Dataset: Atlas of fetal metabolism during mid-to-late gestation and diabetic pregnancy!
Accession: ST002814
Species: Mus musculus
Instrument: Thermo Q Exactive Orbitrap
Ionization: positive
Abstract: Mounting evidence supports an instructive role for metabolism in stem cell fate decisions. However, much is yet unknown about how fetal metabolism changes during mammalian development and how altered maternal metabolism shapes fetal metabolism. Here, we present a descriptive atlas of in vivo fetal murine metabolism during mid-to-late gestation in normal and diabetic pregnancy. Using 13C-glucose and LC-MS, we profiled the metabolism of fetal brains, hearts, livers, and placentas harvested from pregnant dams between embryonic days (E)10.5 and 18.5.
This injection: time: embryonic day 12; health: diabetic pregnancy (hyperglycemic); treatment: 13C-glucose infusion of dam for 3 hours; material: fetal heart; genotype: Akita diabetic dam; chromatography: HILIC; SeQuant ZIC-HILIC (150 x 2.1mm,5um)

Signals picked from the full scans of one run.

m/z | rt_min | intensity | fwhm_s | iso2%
192.1232 | 5.76 | 2.3e4 | 22 | -
245.1497 | 5.76 | 2.1e4 | 22 | -
194.1025 | 5.81 | 3.1e5 | 28 | -
354.2023 | 5.81 | 8.9e4 | 25 | -
394.0931 | 5.81 | 7.6e4 | 16 | -
456.1041 | 5.81 | 4.0e4 | 28 | -
212.0745 | 5.81 | 4.0e4 | 66 | -
113.1081 | 5.81 | 3.8e4 | 19 | -
350.1558 | 5.81 | 3.7e4 | 16 | -
420.0894 | 5.81 | 3.3e4 | 13 | -
467.0436 | 5.81 | 2.2e4 | 41 | -
190.0987 | 5.81 | 2.1e4 | 19 | -
482.1554 | 5.86 | 2.1e5 | 28 | -
400.1151 | 5.86 | 1.5e5 | 28 | -
267.1200 | 5.86 | 1.3e5 | 19 | -
380.1287 | 5.86 | 3.8e4 | 25 | -
360.0794 | 5.86 | 3.3e4 | 19 | -
267.0589 | 5.86 | 2.9e4 | 19 | -
257.0745 | 5.86 | 2.3e4 | 28 | -
218.1140 | 5.86 | 1.6e4 | 43 | -
160.0970 | 5.92 | 3.1e5 | 28 | -
203.1393 | 5.92 | 1.1e5 | 28 | -
309.1478 | 5.92 | 5.7e4 | 22 | -
729.2447 | 5.92 | 4.9e4 | 22 | -
219.1341 | 5.92 | 4.4e4 | 28 | -
498.2810 | 5.92 | 4.2e4 | 19 | -
219.0191 | 5.92 | 3.3e4 | 16 | -
504.1372 | 5.92 | 2.9e4 | 16 | -
416.0892 | 5.92 | 2.7e4 | 22 | -
221.0173 | 5.92 | 2.2e4 | 19 | -
189.1235 | 5.97 | 2.3e5 | 25 | -
286.1762 | 5.97 | 1.1e5 | 25 | -
786.1643 | 5.97 | 8.1e4 | 22 | -
422.1592 | 5.97 | 6.0e4 | 25 | -
120.0846 | 5.97 | 5.6e4 | 25 | -
174.1490 | 5.97 | 3.1e4 | 25 | -
81.2484 | 5.97 | 2.9e4 | 12 | -
113.0353 | 5.97 | 2.7e4 | 12 | -
343.2340 | 6.02 | 2.0e5 | 22 | -
116.0777 | 6.02 | 2.0e5 | 22 | -
160.0347 | 6.02 | 1.1e5 | 25 | -
284.0990 | 6.02 | 8.1e4 | 35 | -
253.1159 | 6.02 | 6.2e4 | 16 | -
445.1650 | 6.02 | 5.2e4 | 41 | -
155.1545 | 6.02 | 4.2e4 | 19 | -
381.1802 | 6.02 | 3.6e4 | 12 | -
171.0897 | 6.02 | 2.7e4 | 22 | -
406.1275 | 6.02 | 2.4e4 | 19 | -
260.1971 | 6.02 | 2.3e4 | 19 | -
229.1549 | 6.07 | 2.9e5 | 28 | -
122.0608 | 6.07 | 1.1e5 | 13 | -
248.1242 | 6.07 | 7.7e4 | 19 | -
212.0113 | 6.07 | 6.8e4 | 59 | -
330.1121 | 6.07 | 5.2e4 | 16 | -
326.0142 | 6.07 | 5.0e4 | 38 | -
306.0810 | 6.07 | 4.3e4 | 16 | -
74.0609 | 6.07 | 3.3e4 | 95 | -
143.0817 | 6.12 | 2.8e5 | 29 | -
250.0511 | 6.12 | 2.6e5 | 44 | -
122.0749 | 6.12 | 2.6e5 | 16 | -
122.0445 | 6.12 | 2.5e5 | 16 | -
116.0538 | 6.12 | 2.5e5 | 28 | -
136.0758 | 6.12 | 1.7e5 | 16 | -
162.0557 | 6.12 | 1.0e5 | 16 | -
154.0267 | 6.12 | 1.0e5 | 22 | -
411.1464 | 6.12 | 8.7e4 | 29 | -
172.1206 | 6.12 | 8.7e4 | 28 | -
117.0780 | 6.12 | 7.8e4 | 25 | -
341.1548 | 6.12 | 4.9e4 | 25 | -
157.0974 | 6.12 | 4.2e4 | 28 | -
737.2512 | 6.18 | 2.2e5 | 25 | 17
165.0549 | 6.18 | 1.8e5 | 26 | -
272.1266 | 6.18 | 1.3e5 | 19 | -
369.2133 | 6.18 | 1.2e5 | 26 | -
173.0922 | 6.18 | 1.1e5 | 35 | -
115.0508 | 6.18 | 1.0e5 | 26 | -
462.2288 | 6.18 | 9.3e4 | 19 | -
289.0969 | 6.18 | 8.7e4 | 13 | -
380.2007 | 6.18 | 7.6e4 | 16 | -
226.0453 | 6.18 | 6.6e4 | 25 | -
166.0712 | 6.18 | 6.3e4 | 16 | -
329.1174 | 6.18 | 5.6e4 | 19 | -
204.0634 | 6.18 | 5.5e4 | 13 | -
292.1867 | 6.18 | 5.2e4 | 35 | -
91.2874 | 6.18 | 3.4e4 | 22 | -
122.1004 | 6.23 | 2.6e5 | 25 | -
200.0587 | 6.23 | 2.4e5 | 25 | -
161.0922 | 6.23 | 1.7e5 | 19 | -
255.1551 | 6.23 | 1.6e5 | 26 | -
122.0901 | 6.23 | 1.5e5 | 29 | -
122.0730 | 6.23 | 1.5e5 | 39 | -
254.1237 | 6.23 | 1.5e5 | 25 | -
122.0887 | 6.23 | 1.2e5 | 32 | -
161.9476 | 6.23 | 1.1e5 | 26 | -
160.1456 | 6.23 | 6.1e4 | 22 | -
265.1245 | 6.23 | 5.3e4 | 16 | -
797.2499 | 6.23 | 5.1e4 | 19 | -
104.0824 | 6.23 | 4.8e4 | 32 | -
279.1013 | 6.23 | 3.4e4 | 38 | -
162.0976 | 6.28 | 2.2e5 | 29 | -
